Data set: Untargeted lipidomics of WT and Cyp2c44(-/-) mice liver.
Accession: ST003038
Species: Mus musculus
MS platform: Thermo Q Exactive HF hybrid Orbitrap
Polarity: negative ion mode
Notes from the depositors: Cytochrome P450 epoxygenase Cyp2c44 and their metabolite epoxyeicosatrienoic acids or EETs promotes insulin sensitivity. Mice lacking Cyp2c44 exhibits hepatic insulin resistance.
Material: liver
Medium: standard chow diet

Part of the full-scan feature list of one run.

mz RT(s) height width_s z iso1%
343.229 281 3.6e6 6 1 24
590.347 283 6.9e6 6 1 33
526.295 283 1.8e6 6 1 31
362.238 285 1.7e6 6 1 19
469.333 290 2.8e6 5 1 34
339.201 290 1.6e6 9 1 21
502.295 291 2.7e6 5 1 29
341.213 293 1.3e6 6 1 23
526.295 295 1.3e6 6 1 30
590.347 296 2.5e6 6 1 30
540.331 298 3.1e7 6 1 29
388.254 300 2.8e6 6 1 23
425.328 303 2.2e6 13 1 27
502.295 305 1.6e6 6 1 29
452.279 308 1.1e7 6 1 24
397.333 308 1.4e6 7 1 28
573.390 310 1.5e6 5 1 30
566.346 312 3.3e7 5 1 30
295.228 312 1.0e7 5 1 19
1061.679 313 2.1e6 4 1 60
540.331 315 4.2e8 5 1 28
1035.664 315 4.1e7 5 1 55
1530.996 315 4.7e6 4 1 81
480.310 315 4.3e6 5 1 29
530.303 315 1.8e6 8 1 28
608.318 315 1.7e6 9 1 31
537.231 316 1.2e6 6 - -
473.283 317 1.1e7 5 1 33
345.244 318 1.3e6 4 - -
339.291 319 5.0e6 5 1 22
624.352 320 7.2e6 6 1 34
642.362 320 1.2e6 6 1 29
478.294 321 7.0e6 6 1 26
712.405 321 1.9e6 6 1 36
452.279 324 2.0e8 6 1 24
905.565 324 1.0e7 6 1 49
980.671 324 1.7e6 5 1 54
573.390 325 1.7e7 6 1 30
973.627 325 3.0e6 5 1 50
397.333 325 2.7e6 7 1 26
572.383 325 1.3e6 5 - -
458.349 325 1.2e6 5 1 21
566.346 326 5.7e7 5 1 32
638.367 326 2.2e6 8 1 37
592.362 326 1.2e6 5 1 30
295.228 327 1.5e6 5 1 19
536.300 329 6.9e6 7 1 29
369.302 329 1.9e6 6 1 23
485.338 332 6.6e6 5 1 26
411.349 332 2.0e6 6 1 29
478.294 334 9.6e7 6 1 26
957.596 334 2.8e6 5 1 53
562.315 337 2.1e6 7 1 30
325.218 337 1.3e6 5 1 24
409.333 338 3.2e6 5 1 28
339.234 339 1.8e6 5 1 23
592.362 339 1.8e6 5 1 32
664.384 340 1.9e6 7 1 37
554.347 341 5.7e6 6 1 28
301.218 345 6.2e7 4 1 22
603.442 345 8.5e6 4 1 43
526.352 345 5.5e6 4 1 29
401.143 345 3.9e6 4 1 27
467.375 345 2.3e6 7 1 29
337.195 345 2.1e6 4 - -
383.317 345 1.6e6 4 1 22
453.359 345 1.5e6 6 1 31
578.310 345 1.4e6 6 1 30
564.331 345 1.3e6 4 - -
525.416 345 1.3e6 7 1 31
271.228 346 1.1e7 5 1 17
504.310 346 1.6e6 5 1 33
410.274 347 1.5e6 5 1 33
436.284 348 2.4e6 6 1 39
466.294 348 1.2e6 9 - -
599.320 349 4.3e7 6 1 30
554.346 349 2.2e7 5 1 29
339.234 352 1.5e7 5 1 25
524.300 352 1.0e7 6 1 27
552.368 352 3.2e6 6 1 32
390.269 354 1.2e7 5 1 22
474.302 354 4.9e6 5 1 32
467.375 354 4.5e6 10 1 33
697.357 354 3.9e6 6 1 36
377.143 354 2.5e6 5 1 27
399.276 354 1.9e6 5 - -
438.300 354 1.7e6 5 1 24
466.294 358 1.1e7 5 1 25
297.244 359 1.2e7 6 1 20
618.395 360 1.8e7 6 1 39
664.400 360 6.2e6 6 1 39
534.321 360 3.6e6 5 1 29
277.218 360 3.1e6 5 1 21
362.155 361 1.3e7 6 1 19
275.086 361 3.2e6 6 1 15
259.091 361 2.4e6 6 1 14
303.082 361 2.1e6 6 - -
271.228 361 1.8e6 6 1 19
511.305 362 1.9e6 5 1 26
440.317 366 9.9e6 4 1 33
378.302 366 3.7e6 4 - -
439.380 366 3.7e6 10 1 31
450.302 366 3.0e6 4 1 41
508.305 366 2.2e6 7 1 25
522.320 366 2.1e6 3 - -
425.328 366 1.4e6 7 1 27
568.362 367 2.6e7 4 1 31
850.597 367 3.1e6 4 1 57
326.271 367 2.4e6 4 - -
387.276 367 1.9e6 5 1 24
327.234 368 7.2e8 4 1 24
655.473 368 1.6e8 4 1 48
373.239 368 1.2e7 4 1 25
283.243 368 7.8e6 4 1 26
395.220 368 2.8e6 4 1 29
323.260 368 2.2e6 4 - -
481.390 368 2.0e6 9 1 29
539.433 368 1.3e6 8 1 40
426.302 369 1.5e7 4 1 30
427.158 369 4.5e6 7 1 30
231.932 369 2.0e6 7 - -
366.301 369 1.8e6 3 - -
495.406 369 1.6e6 9 1 34
339.233 369 1.3e6 7 - -
363.210 370 1.2e7 5 1 24
297.244 370 5.7e6 6 1 21
437.364 370 2.5e6 8 1 31
273.098 370 1.2e6 10 - -
449.364 371 1.6e6 5 1 32
538.316 372 1.9e6 4 1 28
618.395 373 6.1e6 5 1 37
480.310 375 2.3e7 5 1 27
381.338 376 6.7e6 5 1 26
652.383 376 2.6e6 5 1 35
568.362 378 2.8e8 5 1 30
1091.726 378 1.8e7 5 1 60
508.341 378 2.1e6 5 1 30
636.349 378 1.6e6 8 1 29
558.334 378 1.4e6 6 - -
439.380 379 6.6e6 9 1 33
386.274 379 2.6e6 4 1 24
253.217 379 1.3e6 8 1 25
303.234 380 2.5e8 4 1 22
607.473 380 4.3e7 4 1 45
465.395 380 2.1e6 6 1 33
826.598 380 2.0e6 4 1 55
411.349 381 1.1e7 4 1 26
392.318 381 8.0e6 4 - -
349.239 381 5.6e6 6 1 23
339.210 381 3.3e6 4 - -
403.159 381 3.2e6 4 1 28
594.378 381 2.9e6 4 1 37
463.380 381 1.7e6 5 1 29
525.416 381 1.6e6 8 1 34
231.932 381 1.3e6 5 - -
453.396 383 8.2e6 4 1 31
564.331 383 6.0e6 5 1 30
297.244 383 3.7e6 5 1 19
495.406 383 3.3e6 7 1 33
666.399 383 1.9e6 8 1 37
469.390 383 1.8e6 5 1 29
273.098 383 1.5e6 8 - -
313.276 383 1.2e6 7 1 20
329.249 385 1.3e7 8 1 23
451.380 385 4.9e6 10 1 29
412.290 385 2.4e6 5 - -
429.175 385 1.6e6 5 - -
480.310 386 2.9e8 7 1 26
961.627 386 1.7e7 5 1 52
1442.945 386 1.7e6 5 1 72
772.478 387 2.2e6 4 1 47
662.440 387 1.6e6 4 1 39
313.239 389 1.4e8 4 1 20
437.291 389 1.2e7 4 1 25
395.353 389 9.0e6 4 1 27
255.233 389 6.6e6 4 1 17
506.325 389 5.4e6 4 1 28
439.307 389 5.0e6 4 1 32
401.291 389 4.3e6 4 - -
578.346 389 2.3e6 7 1 30
469.318 389 2.0e6 5 1 26
593.479 389 1.8e6 5 1 34
548.298 389 1.5e6 10 1 26
635.526 389 1.4e6 3 - -
485.312 389 1.3e6 6 1 28
285.244 389 1.3e6 4 - -
481.390 389 1.3e6 8 1 27
465.395 389 1.2e6 6 1 32
279.233 390 1.7e8 4 1 20
559.473 390 3.1e7 4 1 40
325.239 390 1.2e7 4 1 20
445.281 390 5.1e6 5 1 26
379.159 390 3.8e6 8 1 31
411.349 390 3.2e6 6 1 28
609.510 390 2.5e6 4 - -
487.328 390 2.1e6 4 1 31
692.415 390 2.0e6 4 1 36
459.297 390 1.9e6 6 1 19
523.437 390 1.8e6 5 1 36
881.499 390 1.8e6 4 1 50
